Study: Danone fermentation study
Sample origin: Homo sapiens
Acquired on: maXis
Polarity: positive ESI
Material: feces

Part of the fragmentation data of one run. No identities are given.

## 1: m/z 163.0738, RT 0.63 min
1) 105.034:73
2) 106.036:6
3) 111.979:7
4) 117.037:11
5) 127.073:8
6) 152.995:9
7) 153.045:7
8) 163.075:100

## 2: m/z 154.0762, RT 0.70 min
1) 81.034:6
2) 82.011:6
3) 93.035:11
4) 98.061:6
5) 100.944:7
6) 107.023:14
7) 109.106:6
8) 111.048:9
9) 114.003:5
10) 114.045:19
11) 122.013:6
12) 123.055:18
13) 124.039:9
14) 125.056:9
15) 131.959:7
16) 132.027:9
17) 134.057:17
18) 136.962:7
19) 137.025:13
20) 138.052:8
21) 139.940:8
22) 139.994:6
23) 140.045:8
24) 144.029:9
25) 149.014:9
26) 154.074:100

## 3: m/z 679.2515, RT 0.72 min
1) 331.706:4
2) 337.104:44
3) 365.137:100
4) 366.140:20
5) 367.146:3
6) 461.974:4

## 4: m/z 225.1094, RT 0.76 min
1) 93.027:5
2) 95.043:5
3) 101.051:5
4) 105.035:14
5) 113.965:6
6) 122.917:5
7) 136.075:5
8) 136.944:8
9) 157.976:5
10) 163.087:6
11) 171.206:8
12) 172.950:7
13) 172.992:8
14) 175.019:6
15) 175.066:5
16) 180.040:5
17) 189.171:5
18) 196.095:9
19) 200.980:7
20) 205.118:5
21) 206.079:5
22) 211.134:8
23) 213.976:4
24) 220.993:8
25) 225.107:100

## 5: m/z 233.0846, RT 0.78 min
1) 105.033:100
2) 141.048:32
3) 166.959:33
4) 174.966:26
5) 188.109:31
6) 197.013:23
7) 200.119:32
8) 205.036:26
9) 209.064:27
10) 215.020:60
11) 215.056:24
12) 218.067:30

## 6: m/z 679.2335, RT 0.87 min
1) 300.923:3
2) 337.106:48
3) 339.113:4
4) 365.135:100
5) 366.140:18
6) 367.136:4
7) 376.090:4
8) 424.786:4
9) 490.452:3
10) 505.237:3
11) 524.105:3

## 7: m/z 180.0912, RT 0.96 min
1) 83.048:4
2) 97.099:5
3) 125.097:7
4) 139.966:6
5) 143.104:10
6) 145.023:6
7) 150.064:4
8) 151.071:5
9) 153.067:5
10) 160.032:4
11) 161.799:4
12) 163.027:7
13) 166.058:5
14) 170.980:6
15) 171.086:100
16) 173.046:6
17) 180.092:94

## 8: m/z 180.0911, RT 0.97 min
1) 84.031:8
2) 98.984:13
3) 105.034:5
4) 108.994:6
5) 116.996:4
6) 118.051:7
7) 118.087:4
8) 125.091:13
9) 127.051:17
10) 133.065:8
11) 139.016:8
12) 143.109:12
13) 144.061:14
14) 151.020:6
15) 154.016:5
16) 155.039:5
17) 159.029:7
18) 159.063:6
19) 162.080:6
20) 165.048:5
21) 171.087:87
22) 173.009:6
23) 180.091:100

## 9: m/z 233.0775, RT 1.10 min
1) 105.035:11
2) 118.090:8
3) 160.986:4
4) 164.906:4
5) 165.094:6
6) 179.002:4
7) 193.022:5
8) 209.048:7
9) 211.986:3
10) 213.076:5
11) 215.031:5
12) 217.164:5
13) 233.080:100

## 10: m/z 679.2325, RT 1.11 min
1) 183.101:4
2) 337.105:39
3) 338.116:10
4) 365.136:100
5) 366.080:4
6) 366.136:21
7) 421.969:3
8) 538.067:3

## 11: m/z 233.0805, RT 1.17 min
1) 97.102:4
2) 105.024:9
3) 150.987:5
4) 156.070:5
5) 156.997:6
6) 159.042:7
7) 159.105:4
8) 160.981:5
9) 197.010:10
10) 218.074:13
11) 233.078:100

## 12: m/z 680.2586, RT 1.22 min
1) 181.067:3
2) 209.075:4
3) 247.068:4
4) 260.999:4
5) 267.051:4
6) 285.040:4
7) 296.860:4
8) 337.104:83
9) 338.108:14
10) 347.898:4
11) 355.218:4
12) 364.841:5
13) 365.060:4
14) 365.135:100
15) 366.141:18
16) 367.141:5
17) 372.970:4
18) 380.977:4
19) 393.025:4
20) 413.976:4
21) 445.071:4
22) 462.970:4
23) 495.096:5
24) 521.926:5
25) 526.930:4
26) 529.909:4
27) 642.973:4
28) 669.024:5

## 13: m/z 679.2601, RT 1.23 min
1) 337.106:36
2) 338.105:8
3) 365.135:100
4) 366.142:34
5) 367.142:6
6) 490.553:4

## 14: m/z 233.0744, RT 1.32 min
1) 84.962:61
2) 99.044:39
3) 105.035:100
4) 152.062:44
5) 160.987:39
6) 162.014:61
7) 179.009:67
8) 192.953:43
9) 196.999:43
10) 214.915:41
11) 215.023:82
12) 218.074:50

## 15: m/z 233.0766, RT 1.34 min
1) 105.024:7
2) 155.033:8
3) 159.036:6
4) 179.003:5
5) 197.015:8
6) 199.984:6
7) 203.887:5
8) 209.065:16
9) 215.025:11
10) 217.077:7
11) 227.046:6
12) 230.994:6
13) 233.078:100

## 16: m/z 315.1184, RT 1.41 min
1) 105.035:11
2) 149.059:100
3) 150.063:10

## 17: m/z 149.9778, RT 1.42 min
1) 78.044:11
2) 78.923:10
3) 89.056:5
4) 93.022:10
5) 105.034:73
6) 107.071:9
7) 118.983:12
8) 119.050:9
9) 149.978:100

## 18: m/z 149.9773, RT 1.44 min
1) 97.991:6
2) 105.033:77
3) 106.029:8
4) 107.084:5
5) 110.010:5
6) 119.969:8
7) 131.022:16
8) 134.939:8
9) 135.985:9
10) 140.041:8
11) 146.037:5
12) 149.977:100

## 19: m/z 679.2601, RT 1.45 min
1) 123.041:4
2) 139.040:4
3) 143.054:5
4) 197.009:4
5) 216.122:3
6) 228.161:5
7) 258.048:4
8) 271.046:4
9) 283.059:4
10) 290.279:4
11) 319.166:4
12) 337.104:52
13) 338.112:8
14) 365.138:100
15) 366.142:69
16) 367.138:14
17) 372.047:4
18) 417.942:5
19) 423.839:5
20) 434.411:3
21) 460.889:5
22) 478.916:5
23) 528.479:5
24) 554.619:5
25) 560.548:5
26) 597.931:4
27) 600.912:3
28) 675.641:4

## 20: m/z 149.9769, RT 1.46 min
1) 95.054:8
2) 99.098:5
3) 105.006:6
4) 105.035:57
5) 106.037:4
6) 110.009:4
7) 122.020:18
8) 126.970:5
9) 132.003:6
10) 134.959:4
11) 137.058:6
12) 146.024:5
13) 149.976:100

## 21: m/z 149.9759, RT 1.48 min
1) 77.041:13
2) 86.005:9
3) 89.058:11
4) 95.050:10
5) 98.972:6
6) 105.034:58
7) 106.041:13
8) 112.990:8
9) 126.970:7
10) 129.049:8
11) 132.001:23
12) 146.031:12
13) 147.065:14
14) 149.978:100

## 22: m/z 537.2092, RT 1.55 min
1) 105.036:3
2) 172.007:3
3) 207.858:5
4) 223.095:14
5) 224.021:4
6) 259.025:4
7) 277.064:6
8) 278.104:3
9) 291.088:4
10) 304.084:3
11) 334.097:4
12) 337.105:100
13) 338.110:15
14) 343.156:3
15) 349.089:4
16) 366.143:4
17) 380.116:4
18) 418.495:3
19) 420.985:4
20) 480.399:3
21) 525.127:4
22) 527.516:4

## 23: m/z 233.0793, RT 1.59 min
1) 102.972:6
2) 105.033:12
3) 178.996:4
4) 209.066:13
5) 210.967:4
6) 215.023:13
7) 222.054:5
8) 233.078:100

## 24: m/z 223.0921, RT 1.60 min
1) 112.987:3
2) 117.064:3
3) 151.146:2
4) 152.144:5
5) 189.132:4
6) 198.962:5
7) 202.088:5
8) 209.010:5
9) 219.010:4
10) 223.093:100

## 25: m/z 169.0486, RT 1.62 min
1) 97.008:8
2) 109.026:7
3) 109.067:16
4) 110.029:6
5) 110.068:5
6) 111.005:8
7) 113.058:7
8) 123.070:6
9) 126.992:8
10) 127.049:14
11) 128.042:10
12) 133.021:7
13) 140.972:6
14) 141.032:9
15) 141.053:26
16) 145.985:5
17) 169.051:100

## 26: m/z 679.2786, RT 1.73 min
1) 139.038:3
2) 188.066:4
3) 238.994:3
4) 295.708:6
5) 337.104:63
6) 338.107:10
7) 349.998:3
8) 365.080:4
9) 365.135:100
10) 366.139:16
11) 531.172:4
12) 532.095:4

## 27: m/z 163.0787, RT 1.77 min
1) 79.055:9
2) 93.034:6
3) 105.034:70
4) 106.028:5
5) 113.037:10
6) 139.967:11
7) 140.002:7
8) 148.038:7
9) 163.076:100

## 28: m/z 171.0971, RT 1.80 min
1) 84.958:6
2) 100.010:11
3) 103.955:6
4) 111.054:5
5) 125.096:5
6) 126.069:15
7) 127.018:7
8) 139.036:8
9) 142.058:20
10) 148.016:12
11) 148.054:10
12) 150.020:14
13) 150.078:7
14) 153.090:8
15) 167.971:7
16) 171.098:100

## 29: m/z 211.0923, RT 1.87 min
1) 81.034:8
2) 99.043:8
3) 105.033:27
4) 106.039:8
5) 142.073:6
6) 149.060:100
7) 150.061:19
8) 151.067:7
9) 152.037:7
10) 158.941:6
11) 162.002:10
12) 163.111:8
13) 165.090:9
14) 167.025:6
15) 186.023:11
16) 187.119:14
17) 189.052:8
18) 193.125:5
19) 197.016:6
20) 211.094:76

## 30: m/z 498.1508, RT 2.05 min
1) 97.027:4
2) 115.035:7
3) 133.051:12
4) 153.055:16
5) 154.061:12
6) 185.038:6
7) 185.080:100
8) 186.082:6
9) 197.079:9
10) 209.055:6
11) 209.082:19
12) 210.085:5
13) 227.090:22
14) 251.092:7
15) 268.069:7
16) 277.026:4
17) 281.104:9
18) 311.115:4
19) 313.058:4
20) 317.124:12
21) 337.099:5
22) 343.075:4
23) 346.089:4
24) 347.133:11
25) 403.091:6
26) 432.127:5
27) 453.138:11
28) 498.155:69

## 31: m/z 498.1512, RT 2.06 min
1) 97.027:10
2) 115.041:7
3) 133.050:9
4) 153.054:9
5) 154.059:7
6) 169.052:4
7) 170.058:10
8) 177.008:4
9) 183.000:4
10) 185.080:100
11) 186.081:6
12) 194.054:7
13) 209.083:11
14) 223.054:7
15) 227.086:5
16) 228.090:4
17) 237.028:4
18) 259.070:4
19) 263.091:4
20) 281.102:19
21) 299.105:5
22) 317.083:9
23) 317.127:9
24) 337.107:4
25) 351.099:4
26) 403.098:4
27) 406.114:4
28) 498.151:71

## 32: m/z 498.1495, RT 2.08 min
1) 133.050:20
2) 149.060:10
3) 153.054:20
4) 154.028:7
5) 167.071:7
6) 170.056:14
7) 171.062:7
8) 173.042:7
9) 179.077:8
10) 185.080:100
11) 186.083:15
12) 187.087:11
13) 194.054:13
14) 197.082:20
15) 209.081:18
16) 223.059:7
17) 227.093:23
18) 241.136:12
19) 249.064:10
20) 259.071:12
21) 269.155:10
22) 281.109:25
23) 317.124:9
24) 349.143:7
25) 365.141:7
26) 376.123:7
27) 396.157:11
28) 453.136:15

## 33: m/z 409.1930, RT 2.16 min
1) 93.070:28
2) 142.080:27
3) 178.073:35
4) 179.000:43
5) 185.025:28
6) 188.073:28
7) 191.112:26
8) 193.088:34
9) 201.130:27
10) 225.096:26
11) 231.063:30
12) 233.107:26
13) 251.126:26
14) 265.007:26
15) 275.142:41
16) 310.056:31
17) 341.242:28
18) 345.047:27
19) 345.097:27
20) 367.683:32
21) 371.151:33
22) 373.952:35
23) 385.083:24
24) 391.193:100
25) 392.180:27
26) 406.663:36
27) 407.138:52
28) 407.188:43

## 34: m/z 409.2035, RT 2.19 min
1) 137.057:4
2) 149.057:7
3) 173.136:5
4) 217.085:4
5) 231.107:6
6) 233.074:4
7) 235.085:4
8) 241.125:7
9) 243.106:6
10) 258.086:7
11) 262.112:9
12) 265.082:6
13) 293.201:4
14) 296.092:6
15) 298.064:4
16) 308.115:5
17) 315.078:6
18) 318.181:8
19) 320.167:5
20) 323.052:7
21) 324.040:5
22) 335.141:5
23) 373.131:5
24) 389.089:4
25) 391.191:16
26) 392.191:5
27) 407.190:8
28) 409.200:100

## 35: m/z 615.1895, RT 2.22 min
1) 301.073:14
2) 302.072:5
3) 337.105:100
4) 338.110:26
5) 340.118:4

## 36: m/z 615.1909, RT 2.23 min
1) 143.104:4
2) 196.076:3
3) 201.128:4
4) 225.037:3
5) 299.161:3
6) 301.069:17
7) 303.173:5
8) 304.082:3
9) 316.087:3
10) 337.056:5
11) 337.104:100
12) 338.107:12
13) 339.103:5
14) 345.103:3
15) 375.665:3
16) 385.130:4
17) 399.061:3
18) 400.233:4
19) 402.104:4
20) 406.172:4
21) 406.679:4
22) 470.549:4
23) 482.037:4
24) 491.143:4
25) 508.266:4

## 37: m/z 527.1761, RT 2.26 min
1) 97.026:8
2) 116.066:7
3) 119.081:8
4) 123.044:9
5) 139.036:9
6) 149.059:13
7) 196.921:10
8) 264.002:8
9) 283.143:13
10) 288.122:8
11) 318.160:8
12) 323.122:8
13) 323.148:8
14) 332.000:8
15) 337.101:14
16) 338.117:8
17) 349.112:8
18) 362.220:11
19) 383.125:10
20) 414.417:8
21) 427.060:10
22) 465.166:14
23) 468.134:8
24) 468.160:8
25) 494.118:9
26) 525.196:11
27) 525.248:8
28) 527.179:100

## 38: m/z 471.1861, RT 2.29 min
1) 113.001:3
2) 119.052:4
3) 127.067:3
4) 139.037:3
5) 155.076:4
6) 163.078:3
7) 169.056:3
8) 197.047:3
9) 207.066:3
10) 209.084:3
11) 211.091:3
12) 215.026:3
13) 234.086:13
14) 243.072:3
15) 244.088:4
16) 254.030:3
17) 259.073:5
18) 270.203:3
19) 290.141:3
20) 325.017:3
21) 378.763:3
22) 428.174:3
23) 440.168:3
24) 441.174:5
25) 452.213:3
26) 468.169:3
27) 469.166:6
28) 471.183:100

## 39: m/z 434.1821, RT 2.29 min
1) 92.023:6
2) 118.923:5
3) 123.047:13
4) 147.044:7
5) 148.046:4
6) 150.986:3
7) 151.040:28
8) 151.073:4
9) 152.063:6
10) 165.061:7
11) 180.067:5
12) 181.075:5
13) 217.074:4
14) 238.112:4
15) 252.138:4
16) 257.023:4
17) 260.899:4
18) 265.097:3
19) 267.120:3
20) 271.052:3
21) 303.085:100
22) 304.091:9
23) 339.228:3
24) 352.102:6
25) 354.991:4
26) 367.031:3
27) 417.141:5

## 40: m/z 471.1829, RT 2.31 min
1) 86.062:7
2) 105.041:6
3) 174.028:5
4) 185.045:7
5) 207.102:6
6) 215.121:6
7) 233.014:6
8) 234.084:8
9) 267.162:7
10) 279.084:5
11) 283.066:8
12) 283.153:6
13) 285.069:7
14) 287.053:5
15) 299.121:6
16) 303.116:5
17) 305.069:9
18) 328.051:5
19) 342.970:6
20) 345.156:6
21) 371.076:5
22) 384.115:5
23) 406.795:5
24) 409.169:5
25) 423.053:6
26) 468.148:5
27) 469.163:9
28) 471.185:100

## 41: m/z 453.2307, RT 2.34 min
1) 145.056:10
2) 147.069:8
3) 149.055:7
4) 167.077:8
5) 177.990:9
6) 179.034:7
7) 191.085:8
8) 208.060:15
9) 223.095:10
10) 224.076:10
11) 230.045:9
12) 245.119:7
13) 267.159:7
14) 282.060:7
15) 311.078:10
16) 312.070:9
17) 316.685:7
18) 327.041:7
19) 330.102:8
20) 333.081:8
21) 333.137:7
22) 366.117:9
23) 383.659:7
24) 406.082:8
25) 435.219:27
26) 436.228:17
27) 451.123:10
28) 453.231:100

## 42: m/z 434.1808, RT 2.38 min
1) 122.060:6
2) 129.020:8
3) 147.021:6
4) 147.037:6
5) 149.029:7
6) 151.035:21
7) 161.055:6
8) 181.116:6
9) 183.156:6
10) 186.165:7
11) 197.014:9
12) 208.093:6
13) 222.991:10
14) 231.104:6
15) 233.075:7
16) 238.075:8
17) 239.096:12
18) 245.059:6
19) 248.092:7
20) 283.026:10
21) 285.083:6
22) 293.154:9
23) 303.087:100
24) 304.092:12
25) 317.068:7
26) 338.224:6
27) 399.239:6
28) 411.094:7

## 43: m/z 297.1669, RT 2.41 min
1) 85.030:7
2) 98.108:8
3) 110.050:7
4) 115.055:6
5) 119.091:8
6) 125.096:6
7) 134.048:7
8) 161.065:10
9) 165.129:8
10) 169.067:8
11) 183.098:7
12) 191.106:8
13) 193.139:13
14) 196.093:8
15) 211.025:8
16) 211.049:7
17) 215.078:6
18) 226.057:7
19) 245.125:7
20) 263.074:8
21) 271.080:9
22) 274.079:8
23) 279.063:6
24) 279.173:7
25) 280.159:6
26) 288.063:9
27) 290.113:6
28) 297.167:100

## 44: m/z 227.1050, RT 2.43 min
1) 84.961:3
2) 105.034:7
3) 126.043:4
4) 127.073:2
5) 139.052:3
6) 145.015:2
7) 149.061:6
8) 153.090:2
9) 159.037:2
10) 161.064:8
11) 162.051:2
12) 163.017:3
13) 163.117:2
14) 171.048:3
15) 173.136:2
16) 182.035:2
17) 183.080:7
18) 184.989:3
19) 189.043:5
20) 193.117:3
21) 195.012:2
22) 197.011:2
23) 197.074:2
24) 205.092:24
25) 207.054:7
26) 208.052:3
27) 209.123:4
28) 227.104:100

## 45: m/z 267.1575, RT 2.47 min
1) 81.068:3
2) 108.088:3
3) 113.049:4
4) 135.095:3
5) 140.101:4
6) 152.070:6
7) 165.069:4
8) 165.090:3
9) 170.999:4
10) 189.129:5
11) 190.805:4
12) 194.003:5
13) 205.031:5
14) 215.028:9
15) 219.097:4
16) 231.023:4
17) 231.119:4
18) 231.168:4
19) 233.029:5
20) 237.951:4
21) 244.065:4
22) 247.029:4
23) 248.085:4
24) 249.071:7
25) 249.115:21
26) 249.144:6
27) 254.116:6
28) 267.155:100

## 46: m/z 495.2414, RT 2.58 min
1) 108.036:3
2) 139.038:3
3) 154.019:3
4) 161.045:3
5) 167.001:3
6) 169.048:4
7) 170.061:3
8) 175.042:3
9) 179.065:3
10) 181.048:12
11) 189.071:3
12) 217.070:5
13) 249.065:3
14) 251.166:3
15) 251.201:3
16) 253.142:4
17) 279.125:4
18) 285.022:3
19) 296.045:3
20) 299.171:3
21) 312.871:3
22) 314.143:3
23) 337.109:3
24) 342.982:3
25) 348.111:3
26) 365.415:3
27) 437.235:11
28) 495.245:100

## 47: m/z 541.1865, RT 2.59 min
1) 142.090:25
2) 169.130:26
3) 197.012:31
4) 198.036:24
5) 205.060:31
6) 236.104:26
7) 264.066:33
8) 296.112:23
9) 308.158:28
10) 320.126:26
11) 329.095:28
12) 337.107:100
13) 339.078:28
14) 364.976:33
15) 371.115:26
16) 376.875:31
17) 393.119:30
18) 395.092:45
19) 444.082:26
20) 444.747:29
21) 452.171:23
22) 453.497:26
23) 453.676:23
24) 462.120:25
25) 474.206:36
26) 501.260:25
27) 508.517:27
28) 523.267:35

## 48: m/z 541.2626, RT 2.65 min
1) 137.063:6
2) 165.080:4
3) 175.080:4
4) 181.045:8
5) 185.052:5
6) 204.937:4
7) 251.120:5
8) 260.119:4
9) 279.120:4
10) 295.924:4
11) 299.062:4
12) 333.091:5
13) 337.108:15
14) 338.112:9
15) 382.114:4
16) 393.097:4
17) 404.143:5
18) 419.162:4
19) 420.684:4
20) 426.719:6
21) 481.259:11
22) 501.167:4
23) 507.502:8
24) 507.986:6
25) 517.054:5
26) 539.165:4
27) 539.268:100
28) 541.260:50

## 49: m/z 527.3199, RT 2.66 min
1) 525.287:100
2) 527.319:26

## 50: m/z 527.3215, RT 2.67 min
1) 525.288:100
2) 527.320:98

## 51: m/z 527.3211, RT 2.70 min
1) 181.049:5
2) 215.019:4
3) 267.159:5
4) 283.153:6
5) 525.289:98
6) 527.320:100
